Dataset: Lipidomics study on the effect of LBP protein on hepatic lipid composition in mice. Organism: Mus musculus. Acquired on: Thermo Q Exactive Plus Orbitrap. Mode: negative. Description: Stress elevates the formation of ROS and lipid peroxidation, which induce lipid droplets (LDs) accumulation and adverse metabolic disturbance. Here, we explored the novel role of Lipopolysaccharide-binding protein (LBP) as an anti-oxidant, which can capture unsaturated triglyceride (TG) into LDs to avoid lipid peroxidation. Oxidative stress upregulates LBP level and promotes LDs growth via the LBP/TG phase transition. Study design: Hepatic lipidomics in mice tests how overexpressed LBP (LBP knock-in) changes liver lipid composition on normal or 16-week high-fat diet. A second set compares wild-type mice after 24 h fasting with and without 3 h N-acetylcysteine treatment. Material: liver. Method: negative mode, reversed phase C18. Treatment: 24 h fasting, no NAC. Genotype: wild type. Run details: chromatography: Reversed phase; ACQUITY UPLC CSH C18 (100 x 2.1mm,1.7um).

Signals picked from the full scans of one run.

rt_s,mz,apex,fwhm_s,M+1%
641,648.5594,1.4e5,5,-
641,1546.1113,1.3e5,9,-
641,843.6292,1.2e5,5,-
641,938.4815,1.1e5,5,-
641,291.0410,8.8e4,11,-
642,848.5435,1.1e6,7,44
642,1532.1065,5.8e5,5,109
642,844.5494,2.3e5,7,42
642,1550.1171,1.7e5,8,98
642,800.5529,1.6e5,12,-
642,676.5447,1.6e5,5,-
642,1133.7052,1.4e5,19,-
644,816.6132,1.5e6,8,55
644,758.5596,4.0e5,4,-
644,909.6420,2.8e5,12,-
644,880.4798,1.6e5,5,-
644,213.1128,9.5e4,16,-
645,231.9313,1.5e6,63,-
645,725.5582,2.8e5,7,-
645,232.9314,1.7e5,30,-
645,491.3595,1.1e5,36,-
645,1181.7045,9.8e4,11,-
646,773.6103,8.8e5,5,51
646,1210.7383,2.9e5,27,-
646,201.8989,1.6e5,6,-
646,819.6162,1.4e5,6,-
646,1568.1792,1.4e5,7,-
646,229.1441,9.6e4,27,-
646,217.0141,9.4e4,23,-
648,874.5804,9.3e5,7,47
648,988.6952,5.8e5,7,59
648,897.6324,5.6e5,7,58
648,769.6239,3.3e5,4,-
648,201.6480,3.2e5,8,-
648,822.6453,3.0e5,7,63
648,657.5096,2.7e5,7,-
648,703.5083,2.2e5,8,-
648,207.4113,2.1e5,7,-
648,713.5361,2.0e5,7,-
648,746.5752,2.0e5,6,75
